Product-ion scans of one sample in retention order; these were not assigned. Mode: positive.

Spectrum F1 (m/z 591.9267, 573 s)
#m/z|height
117.092|27.2
158.151|27.2
211.095|26.5
227.200|46.3
255.231|100.0
283.268|93.4
289.152|30.2
310.304|48.5
313.339|28.0
501.552|36.0
537.197|29.4
588.548|28.7
589.456|32.3
589.574|28.0

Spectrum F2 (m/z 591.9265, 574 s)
#m/z|height
142.959|31.9
185.074|29.4
224.206|29.4
227.200|91.6
243.162|29.4
254.145|37.8
283.261|100.0
299.070|32.8
312.327|46.2
373.251|32.8
460.828|28.6
588.570|70.6
589.552|42.8
591.927|40.3

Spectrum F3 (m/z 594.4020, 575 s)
#m/z|height
223.062|13.9
236.233|26.3
258.164|13.5
259.236|12.0
297.271|15.7
310.316|16.4
357.286|12.4
374.084|12.8
546.382|15.3
591.376|15.7
591.452|15.3
591.522|17.2
592.516|29.6
594.398|100.0

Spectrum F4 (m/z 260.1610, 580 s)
#m/z|height
174.059|11.2
175.064|100.0
188.033|14.1
189.075|9.2
217.164|15.0

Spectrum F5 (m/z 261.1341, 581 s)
#m/z|height
175.064|95.2
176.061|13.5
188.072|8.3
189.082|7.9
228.172|11.8
261.133|100.0

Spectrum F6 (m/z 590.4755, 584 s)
#m/z|height
133.087|7.9
150.133|8.4
255.236|15.0
263.083|9.8
280.292|6.9
351.124|9.0
359.177|6.9
463.349|9.2
562.567|9.8
587.412|31.4
587.566|20.1
588.568|18.7
588.883|15.3
590.482|100.0

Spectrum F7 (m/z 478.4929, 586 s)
#m/z|height
98.984|65.6
116.995|17.4
184.205|9.3
200.203|8.4
229.232|8.0
255.252|8.7
256.264|12.5
267.165|13.5
283.267|8.4
435.359|18.0
437.378|10.6
475.498|14.5
476.436|11.9
478.496|100.0

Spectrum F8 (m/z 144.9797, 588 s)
#m/z|height
117.959|3.5
121.966|100.0
122.969|5.2
123.966|4.1
131.958|12.0
144.982|25.3

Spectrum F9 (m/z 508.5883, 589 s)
#m/z|height
226.253|5.8
254.249|7.7
255.236|4.7
256.258|4.8
266.280|4.4
282.280|12.5
283.290|5.3
284.292|5.3
464.904|5.6
505.531|7.3
506.278|4.7
506.444|5.6
506.530|98.4
508.587|100.0

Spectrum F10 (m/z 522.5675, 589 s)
#m/z|height
98.982|57.1
171.113|92.8
242.254|57.1
258.292|57.1
270.313|61.9
271.328|100.0
283.265|78.6
299.064|88.1
304.896|69.0
370.312|59.5
479.322|66.7
506.529|66.7
519.512|100.0
520.595|61.9

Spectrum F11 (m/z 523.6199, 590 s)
#m/z|height
115.071|82.9
143.884|82.9
155.088|82.9
171.107|78.0
186.955|87.8
210.126|85.4
252.258|85.4
270.299|85.4
311.289|73.2
340.367|70.7
413.406|95.1
443.231|100.0
515.897|80.5
520.577|87.8

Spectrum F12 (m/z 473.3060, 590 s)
#m/z|height
98.983|55.6
171.014|10.8
197.115|10.5
211.152|7.5
267.172|7.1
425.278|8.1
429.306|7.1
435.360|12.9
436.362|11.2
458.336|8.1
471.325|100.0
473.311|51.2

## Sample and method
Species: Homo sapiens
Mass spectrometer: maXis
Study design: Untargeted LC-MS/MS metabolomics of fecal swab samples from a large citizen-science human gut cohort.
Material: feces
Extract: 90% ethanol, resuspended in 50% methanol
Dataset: AmericanGut3K dataset
